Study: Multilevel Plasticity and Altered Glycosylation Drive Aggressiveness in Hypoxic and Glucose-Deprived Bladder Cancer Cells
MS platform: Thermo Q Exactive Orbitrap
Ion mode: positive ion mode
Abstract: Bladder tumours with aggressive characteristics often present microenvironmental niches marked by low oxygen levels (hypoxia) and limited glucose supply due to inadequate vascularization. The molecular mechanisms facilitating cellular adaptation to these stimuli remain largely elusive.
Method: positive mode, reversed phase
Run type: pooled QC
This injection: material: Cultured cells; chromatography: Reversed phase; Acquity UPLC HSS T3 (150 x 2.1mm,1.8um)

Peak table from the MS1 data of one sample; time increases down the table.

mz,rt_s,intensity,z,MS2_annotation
203.9760,240,4.1e5,-,
82.5378,245,1.3e6,-,
113.9663,249,4.0e5,-,
90.0090,250,4.6e5,-,
89.5074,252,6.0e6,-,
199.9753,252,6.4e5,-,
226.1800,263,3.9e6,1,
244.1906,263,2.4e6,1,C13H26NO3+
144.1383,263,9.7e5,1,
328.9150,265,4.8e5,-,
90.0090,266,4.1e5,-,
81.5213,267,4.6e6,-,
216.1594,269,4.4e5,-,
188.1070,270,5.2e5,-,C12H14NO+
212.0198,271,2.0e6,1,
110.5221,273,1.0e6,-,
79.0219,274,3.0e6,-,
173.1649,276,4.3e5,-,
301.1408,280,9.2e5,-,
163.0389,281,4.9e6,-,
84.0814,281,4.9e6,-,
99.0142,281,5.5e5,-,
90.5265,282,5.1e6,-,
81.5213,282,5.0e6,-,
90.0090,282,4.3e5,-,
110.0204,284,1.2e7,-,
111.0808,284,5.2e5,-,
89.5074,285,5.8e6,-,
110.5221,285,1.1e6,-,
180.9898,285,8.4e5,-,
155.9906,286,4.7e5,1,
274.2738,287,7.0e6,1,
81.5213,289,4.9e6,-,
90.0088,289,4.1e5,-,
230.2478,290,1.1e6,1,
318.3001,291,2.5e6,1,
89.0089,292,1.1e6,-,
89.5073,294,6.0e6,-,
110.5221,294,1.0e6,-,
362.3262,294,4.2e5,-,
125.9864,295,1.0e7,-,
88.5097,295,4.5e5,-,
154.9902,296,2.2e7,1,
182.9852,296,1.2e7,1,
167.0128,296,6.9e6,-,
89.5076,296,4.8e6,-,
271.9163,296,1.8e6,-,
82.0145,296,6.1e5,-,
112.9788,296,5.6e5,-,
79.0219,301,3.2e6,1,
125.0381,301,6.0e5,-,
109.0228,302,8.0e5,-,
124.0413,304,5.3e5,-,
300.9203,304,4.6e5,-,
136.0306,304,4.1e5,-,
81.5213,307,4.9e6,-,
152.9949,308,1.4e6,-,
138.0173,308,1.3e6,-,
89.5076,310,4.9e6,-,
158.1540,310,1.4e6,1,
110.5221,311,9.9e5,-,
192.1383,312,6.4e6,1,C12H18NO+
440.2771,313,3.8e6,1,LPC 12:0; C20H42NO7P [M+H]+
268.1150,313,1.2e6,-,
260.1289,313,1.0e6,-,
145.0352,315,1.2e6,1,
250.1777,315,8.1e5,1,
239.6156,315,6.3e5,2,
228.1958,316,1.3e6,1,C13H26NO2+
81.5212,322,4.7e6,-,
138.9953,322,1.1e6,-,
440.2768,326,3.5e7,1,LPC 12:0; C20H42NO7P [M+H]+
268.1150,326,9.0e6,2,
104.1074,326,5.4e6,1,
459.2504,326,2.4e6,2,
467.2368,326,2.0e6,2,
267.6168,326,1.5e6,-,
540.2016,326,1.0e6,1,
310.0911,326,9.2e5,2,
318.0773,326,7.3e5,2,
486.2103,326,6.1e5,2,
482.2456,326,5.8e5,1,
267.1173,326,5.4e5,-,
466.7385,326,4.7e5,-,
288.6282,326,4.1e5,-,
248.6209,326,4.0e5,-,
239.6156,327,5.2e6,2,
260.1289,327,4.7e6,2,
462.2588,327,1.5e6,1,
252.1401,327,1.4e6,2,
524.2294,327,1.2e6,1,
289.5777,327,5.6e5,2,
247.6017,327,5.3e5,2,
281.5917,327,5.2e5,-,
494.1965,327,4.7e5,2,
158.1539,328,2.5e6,1,
89.5073,329,4.9e6,-,
172.1695,334,7.8e5,-,
89.5074,338,4.9e6,-,
81.5212,338,4.8e6,-,
249.2059,338,4.3e6,1,C13H29O4+
79.0219,338,3.2e6,-,
181.9882,338,2.5e6,-,
271.1878,338,1.0e6,1,
173.1537,338,5.3e5,-,
99.0142,338,4.7e5,-,
302.3051,339,3.4e6,1,
151.0353,339,2.0e6,1,
143.9968,339,8.9e5,-,
346.3314,342,7.6e5,1,
258.2791,344,4.3e5,-,
81.5213,346,4.8e6,-,
98.0141,346,1.4e6,-,
312.9427,346,6.7e5,-,
123.0406,349,3.8e6,-,
153.9933,349,2.6e6,-,
281.0946,349,6.7e5,-,
94.0457,351,2.1e6,-,
81.5213,352,4.7e6,-,
102.5360,352,8.7e5,-,
79.0219,353,3.4e6,-,
128.1072,353,1.5e6,-,C7H14NO+
102.1282,354,4.5e6,-,
168.0162,356,4.6e5,-,
300.2896,358,4.5e5,1,
99.0142,361,4.3e5,-,
149.0234,363,2.5e7,1,
177.0546,363,1.0e7,1,
245.0783,363,3.7e6,1,
223.0964,363,3.4e6,1,C12H14O4 [M+H]+
172.0519,363,7.3e5,2,
229.1046,363,7.1e5,1,
180.0381,363,6.4e5,2,
261.0522,363,6.1e5,-,
121.0287,363,5.5e5,-,
307.0487,363,4.9e5,-,
323.0209,363,4.6e5,1,
190.0498,363,4.4e5,-,
155.5286,363,4.1e5,-,
81.5212,366,4.7e6,-,
167.0128,368,7.2e6,-,
89.5073,369,3.9e6,-,
372.3106,369,6.0e5,1,
81.5213,373,4.4e6,-,
109.5220,373,2.3e6,-,
327.0079,377,1.7e6,1,
317.1357,377,9.7e5,1,
277.1433,377,8.4e5,1,C16H21O4+
331.0019,378,5.4e5,-,
163.0389,379,4.3e6,-,
214.1260,379,7.5e5,-,
154.0049,379,4.5e5,-,
511.4719,380,4.1e5,1,
125.9864,382,8.8e6,-,
167.0128,383,7.1e6,-,
100.0762,383,9.2e5,-,
398.3263,387,7.3e5,1,
110.5221,388,7.9e5,-,
184.0029,388,6.4e5,-,
270.9194,388,4.4e5,-,
330.3363,392,3.8e6,1,C20H44NO2+
74.0608,392,5.6e5,-,
374.3627,394,1.0e6,1,
415.2111,397,6.0e6,1,
432.2378,397,4.8e6,1,
453.1671,397,2.5e6,1,
295.1101,397,2.1e6,1,
437.1932,397,2.1e6,1,
119.0858,397,1.8e6,-,
279.1380,397,1.2e6,1,
135.0805,397,7.6e5,1,
460.2691,397,7.5e5,1,
247.5961,397,4.7e5,2,
81.5213,398,4.0e6,-,
294.1131,398,4.7e5,-,
186.1853,403,5.0e5,-,
173.0856,405,1.2e6,-,
111.0395,408,8.9e5,-,
102.0343,410,9.1e6,-,
102.1282,410,5.0e6,-,
79.0219,410,3.2e6,1,
88.0763,410,4.3e5,-,
97.9919,411,2.6e6,-,
227.2004,418,8.2e5,1,C14H27O2+
139.0179,420,2.1e6,-,
400.3418,421,9.2e6,1,C23H46NO4+
142.1227,421,1.3e6,-,C8H16NO+
415.2112,424,9.1e5,1,
437.1931,424,6.8e5,1,
453.1670,424,6.2e5,1,
502.2925,430,5.3e5,1,
149.0597,431,7.0e5,-,C9H9O2+
337.1043,431,5.9e5,1,
164.0668,432,4.6e5,-,
426.3574,434,6.1e6,1,C25H48NO4+
544.3395,434,4.2e5,1,
219.1743,439,5.5e5,1,
259.1667,439,5.2e5,-,
237.1848,439,4.6e5,1,
201.1638,439,4.4e5,-,
102.0344,440,8.7e6,1,
342.3364,440,4.6e5,1,
122.5474,441,7.2e5,-,
358.3677,443,1.6e6,1,C22H48NO2+
309.1256,443,4.5e5,-,
402.3939,444,6.1e5,1,
200.2009,447,6.1e5,-,
414.3575,447,6.0e5,1,
111.0207,449,4.4e5,-,
368.3522,452,6.6e5,-,
89.0716,453,2.4e6,-,
496.3396,454,5.8e5,1,
255.9441,467,7.1e5,-,
369.3515,469,7.8e5,1,C27H45+
428.3732,470,1.0e7,1,
496.3395,470,2.2e6,1,LPC 16:0; C24H50NO7P [M+H]+
104.1074,470,8.2e5,-,C5H14NO+
267.6468,470,4.7e5,2,
81.5212,471,2.6e6,-,
327.0778,471,4.2e5,-,
480.3083,473,5.0e5,1,
267.1718,475,4.8e5,-,
522.3553,477,1.3e6,1,LPC 18:1; C26H52NO7P [M+H]+
280.6547,477,4.5e5,2,
89.0715,478,2.1e6,-,
102.0343,479,7.2e6,-,
454.3888,479,4.3e5,1,
81.5212,482,2.4e6,-,
265.2161,484,1.1e6,1,
89.0716,486,2.1e6,-,
480.3083,486,5.4e5,1,
438.2978,488,7.4e5,1,
522.3553,491,1.7e6,1,LPC 18:1; C26H52NO7P [M+H]+
104.1074,492,7.5e5,-,C5H14NO+
280.6547,492,6.3e5,2,
89.0716,495,2.0e6,-,
308.2793,495,1.0e6,1,C16H38NO4+
291.2527,495,8.4e5,1,
247.2267,495,6.5e5,-,
185.0234,495,4.1e5,-,
245.1747,495,4.1e5,-,
173.0786,500,4.0e5,-,
399.2505,508,1.8e6,1,C18H40O7P+
163.0753,508,7.2e5,1,C10H11O2+
89.0715,510,1.7e6,-,
313.1430,516,1.3e7,1,C19H20O4 [M+H]+
335.1249,516,4.6e6,1,
351.0989,516,2.5e6,1,
91.0548,516,1.6e6,1,
319.1512,516,6.7e5,1,
358.2009,516,6.1e5,1,
364.2689,517,7.8e5,1,
143.1066,517,4.6e5,-,
89.0715,521,1.8e6,-,
269.2473,523,7.8e5,1,C17H33O2+
223.0963,525,3.3e6,1,
83.0610,525,8.0e5,-,
404.1376,525,7.9e5,1,
149.0232,527,2.2e8,1,
279.1586,527,1.5e8,1,
301.1406,527,2.0e7,1,
317.1146,527,6.8e6,1,
121.0286,527,4.2e6,1,
437.2080,527,2.2e6,2,
318.6455,527,2.1e6,2,
285.1669,527,1.7e6,1,
363.1109,527,1.2e6,1,
641.2617,527,8.1e5,1,
298.1323,527,8.0e5,2,
302.0696,527,7.1e5,-,
429.2191,527,6.4e5,2,
290.1435,527,4.7e5,2,
167.0338,527,4.6e5,-,
343.0962,527,4.1e5,-,
246.0071,527,4.0e5,-,
205.0858,528,3.3e7,1,
190.0497,528,4.7e6,1,C10H8NO3+
200.0831,528,1.6e6,2,
579.2918,528,1.2e6,1,
220.5964,528,8.2e5,2,
563.3182,528,6.3e5,1,
149.0138,529,1.6e6,1,
149.0350,529,1.2e6,-,
279.1332,529,7.9e5,1,
279.1885,529,5.5e5,1,
149.0420,529,5.1e5,-,
89.0715,532,1.5e6,-,
125.9864,533,2.0e6,-,
149.0328,538,5.4e5,-,
261.2422,540,8.6e5,1,
322.2949,540,4.8e5,1,
305.2683,540,4.3e5,1,
89.0715,542,1.7e6,-,
482.3237,545,9.9e5,1,
524.3707,553,1.1e6,1,LPC 18:0; C26H54NO7P [M+H]+
172.1332,554,6.1e5,-,C9H18NO2+
89.0715,558,1.7e6,-,
308.2581,561,6.0e5,1,C19H34NO2+
403.2325,570,6.0e5,1,
466.3290,570,5.3e5,1,
502.3158,576,4.2e6,1,C29H44NO6+
485.2893,576,2.6e6,1,C29H41O6+
280.2632,576,8.3e5,1,
523.2452,576,7.9e5,1,
507.2714,576,6.2e5,1,
275.2579,583,8.9e5,1,
336.3105,583,4.4e5,-,
89.0715,584,1.6e6,-,
79.0219,591,1.3e6,-,
251.0466,592,2.2e6,1,
703.5729,592,1.0e6,-,
352.3206,593,5.4e5,1,
89.0715,595,1.4e6,-,
463.1301,598,4.0e5,-,C23H22F3N2O3S+
732.5517,599,1.3e6,1,
706.5363,599,4.3e5,-,PC 30:0; C38H76NO8P [M+H]+
758.5668,600,7.0e5,-,PC 34:2; C42H80NO8P [M+H]+
704.5763,600,4.2e5,-,
200.1645,607,4.4e5,-,C11H22NO2+
256.2633,608,3.2e6,1,
102.1282,614,4.5e6,-,
89.0715,614,1.3e6,-,
654.3307,619,2.6e6,1,
637.3042,619,1.4e6,1,
282.2790,623,3.5e6,1,
315.2527,631,2.8e6,1,Dibutyl sebacate; C18H34O4 [M+H]+
332.2792,631,5.8e5,1,C18H38NO4+
270.2789,633,4.4e6,1,C17H36NO+
144.9821,633,2.9e6,-,
420.3314,634,2.8e6,1,
169.1699,634,8.8e5,-,C10H21N2+
171.1379,634,7.9e5,-,
174.1277,635,8.4e6,-,2;2;4-Trimethyl-1;2-dihydroquinoline; C12H15N [M+H]+
176.1434,635,1.5e6,-,C12H18N+
136.0635,635,6.2e5,-,
136.0113,635,5.4e5,-,
137.0207,635,4.4e5,-,
354.3363,637,5.1e5,1,C22H44NO2+
136.0317,637,4.7e5,-,
335.2212,638,6.2e5,1,
144.9821,639,3.4e6,-,
89.0715,639,1.5e6,-,
136.0154,641,5.6e5,-,
136.0215,643,7.3e7,-,
150.0372,643,8.9e6,-,C8H8NS+
138.0172,643,2.9e6,-,
164.0527,643,1.2e6,1,C9H10NS+
282.2213,643,1.1e6,1,
137.0209,643,5.0e5,-,
152.0329,643,4.0e5,-,
113.1076,645,1.8e6,-,C6H13N2+
228.1957,646,7.6e6,1,C13H26NO2+
226.1800,646,4.7e6,1,C13H24NO2+
209.1535,646,9.6e5,1,C13H21O2+
208.1695,646,8.6e5,-,C13H22NO+
198.1852,646,5.6e5,-,
191.1430,646,4.9e5,-,
173.1325,646,4.8e5,-,
193.1587,646,4.4e5,-,
211.1691,646,4.3e5,-,
130.1591,647,6.3e6,-,C8H20N+
144.9821,647,3.9e6,-,
102.1282,647,3.9e6,-,
212.0197,647,6.9e5,-,C9H10NOS2+
182.0092,649,1.1e6,-,
136.0270,649,5.8e5,-,
137.0247,650,5.9e6,1,
178.0684,650,1.9e6,1,C10H12NS+
192.0840,650,1.7e6,-,C11H14NS+
175.1310,654,1.1e6,-,
108.0812,654,8.4e5,-,C7H10N+
554.1752,654,6.3e5,-,
228.1957,655,6.9e6,1,C13H26NO2+
244.1905,655,2.9e6,1,C13H26NO3+
198.1852,655,5.4e5,-,
193.1587,655,4.1e5,-,
136.0286,655,4.0e5,-,
551.5217,662,7.9e5,-,
124.0871,662,5.6e5,-,
271.2743,662,5.6e5,-,C16H35N2O+
571.4897,662,5.5e5,-,
136.0259,662,5.3e5,-,
173.1649,663,1.1e6,-,
599.5212,663,1.0e6,-,
561.5055,663,1.0e6,-,C37H69OS+
549.5058,663,8.8e5,1,
136.0137,663,6.9e5,-,
996.7456,663,6.1e5,1,
559.4897,663,6.0e5,-,
979.7189,663,5.3e5,1,
586.5091,663,4.1e5,-,
117.1025,666,5.2e6,-,C5H13N2O+
89.0715,666,1.5e6,-,
136.0115,666,6.7e5,-,
136.0645,666,6.4e5,-,
151.0405,667,7.9e5,-,
136.0302,667,7.8e5,-,
136.0163,667,6.2e5,-,
574.5092,670,4.3e5,-,
564.5249,671,4.9e5,-,
